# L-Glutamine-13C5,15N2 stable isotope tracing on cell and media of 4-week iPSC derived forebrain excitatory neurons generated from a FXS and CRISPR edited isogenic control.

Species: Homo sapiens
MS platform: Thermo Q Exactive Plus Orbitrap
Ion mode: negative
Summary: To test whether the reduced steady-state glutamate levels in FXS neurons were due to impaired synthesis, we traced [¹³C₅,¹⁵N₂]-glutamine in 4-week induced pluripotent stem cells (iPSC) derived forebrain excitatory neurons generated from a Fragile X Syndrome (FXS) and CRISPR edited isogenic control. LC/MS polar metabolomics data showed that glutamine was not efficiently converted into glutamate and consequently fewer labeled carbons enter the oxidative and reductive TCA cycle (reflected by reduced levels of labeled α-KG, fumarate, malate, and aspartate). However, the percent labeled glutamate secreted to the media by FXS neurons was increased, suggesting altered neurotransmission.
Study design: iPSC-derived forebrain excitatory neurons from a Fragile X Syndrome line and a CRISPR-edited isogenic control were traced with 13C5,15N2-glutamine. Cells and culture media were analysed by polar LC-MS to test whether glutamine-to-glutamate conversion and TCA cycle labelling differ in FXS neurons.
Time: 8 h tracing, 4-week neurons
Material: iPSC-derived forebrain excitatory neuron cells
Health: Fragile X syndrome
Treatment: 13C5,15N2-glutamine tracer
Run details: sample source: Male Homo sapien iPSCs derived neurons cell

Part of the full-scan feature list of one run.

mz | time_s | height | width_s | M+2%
143.070 | 226 | 1.1e5 | 6 | -
150.049 | 226 | 1.1e5 | 6 | -
277.121 | 226 | 1.0e5 | 4 | -
138.055 | 227 | 6.0e5 | 14 | -
265.033 | 227 | 2.3e5 | 19 | -
84.044 | 227 | 1.6e5 | 21 | -
136.039 | 227 | 1.5e5 | 20 | -
167.053 | 229 | 2.0e5 | 13 | -
134.046 | 230 | 5.3e5 | 14 | -
160.087 | 230 | 2.2e5 | 9 | -
148.070 | 230 | 2.1e5 | 26 | -
116.927 | 230 | 2.0e5 | 33 | -
144.043 | 230 | 1.8e5 | 14 | -
163.025 | 230 | 1.8e5 | 7 | -
103.029 | 230 | 1.7e5 | 14 | -
164.034 | 230 | 1.6e5 | 20 | -
147.075 | 230 | 1.6e5 | 9 | -
235.083 | 230 | 1.5e5 | 4 | -
284.127 | 230 | 1.4e5 | 6 | -
248.115 | 230 | 1.3e5 | 4 | -
188.065 | 230 | 1.2e5 | 10 | -
211.081 | 230 | 1.2e5 | 7 | -
247.095 | 230 | 1.2e5 | 4 | -
261.111 | 230 | 1.1e5 | 4 | -
244.095 | 230 | 1.0e5 | 4 | -
208.062 | 232 | 1.5e5 | 7 | -
255.089 | 232 | 1.1e5 | 27 | -
274.095 | 232 | 1.0e5 | 4 | -
242.116 | 232 | 1.0e5 | 4 | -
121.028 | 233 | 4.0e5 | 13 | -
169.097 | 233 | 2.2e5 | 42 | -
133.065 | 233 | 1.4e5 | 34 | -
109.003 | 234 | 5.0e5 | 4 | -
85.003 | 234 | 3.3e5 | 4 | -
136.990 | 234 | 3.2e5 | 16 | -
96.032 | 234 | 2.4e5 | 4 | -
93.027 | 234 | 2.1e5 | 13 | -
112.998 | 234 | 2.1e5 | 6 | -
179.034 | 234 | 1.9e5 | 14 | -
112.003 | 234 | 1.9e5 | 4 | -
221.068 | 234 | 1.8e5 | 4 | -
164.057 | 234 | 1.8e5 | 13 | -
143.082 | 234 | 1.3e5 | 14 | -
105.032 | 234 | 1.3e5 | 7 | -
96.019 | 234 | 1.2e5 | 7 | -
101.034 | 234 | 1.1e5 | 9 | -
224.068 | 234 | 1.0e5 | 7 | -
107.060 | 236 | 1.3e5 | 11 | -
195.052 | 236 | 1.2e5 | 10 | -
121.028 | 237 | 3.9e5 | 10 | -
143.070 | 237 | 1.2e5 | 91 | -
102.055 | 239 | 1.3e5 | 11 | -
172.957 | 242 | 4.3e5 | 43 | -
154.946 | 242 | 1.5e5 | 24 | -
215.105 | 242 | 1.2e5 | 9 | -
134.046 | 243 | 5.4e5 | 19 | -
117.020 | 243 | 4.2e5 | 9 | -
198.041 | 244 | 1.0e5 | 6 | -
100.984 | 246 | 1.3e5 | 59 | -
289.102 | 247 | 4.7e5 | 26 | -
277.018 | 247 | 4.7e5 | 10 | -
408.124 | 247 | 2.0e5 | 30 | -
263.078 | 247 | 1.3e5 | 10 | -
117.020 | 249 | 5.4e5 | 7 | -
128.932 | 249 | 2.1e5 | 107 | -
176.093 | 249 | 1.4e5 | 6 | -
83.012 | 249 | 1.4e5 | 93 | -
186.067 | 249 | 1.4e5 | 17 | -
181.072 | 249 | 1.3e5 | 17 | -
158.081 | 249 | 1.3e5 | 39 | -
174.030 | 249 | 1.1e5 | 6 | -
217.109 | 249 | 1.1e5 | 10 | -
167.045 | 249 | 1.1e5 | 19 | -
126.066 | 249 | 1.0e5 | 13 | -
239.105 | 250 | 3.5e5 | 6 | -
106.048 | 250 | 2.4e5 | 11 | -
106.043 | 250 | 2.0e5 | 14 | -
106.036 | 250 | 1.8e5 | 7 | -
160.070 | 250 | 1.7e5 | 16 | -
110.071 | 250 | 1.7e5 | 6 | -
168.041 | 250 | 1.4e5 | 17 | -
132.029 | 250 | 1.4e5 | 6 | -
194.905 | 250 | 1.0e5 | 23 | -
265.121 | 250 | 1.0e5 | 6 | -
221.068 | 250 | 1.0e5 | 6 | -
256.121 | 250 | 1.0e5 | 4 | -
267.048 | 253 | 1.5e5 | 16 | -
110.974 | 256 | 2.8e5 | 11 | -
170.996 | 256 | 2.0e5 | 70 | -
99.007 | 256 | 1.1e5 | 16 | -
145.013 | 257 | 2.4e5 | 13 | -
117.019 | 257 | 2.0e5 | 6 | -
479.197 | 260 | 3.1e5 | 27 | -
303.110 | 260 | 2.7e5 | 23 | -
218.563 | 260 | 1.6e5 | 23 | -
160.006 | 260 | 1.4e5 | 13 | -
576.188 | 262 | 4.2e5 | 16 | -
553.173 | 262 | 2.7e5 | 13 | -
439.138 | 262 | 1.5e5 | 24 | -
103.998 | 262 | 1.3e5 | 60 | -
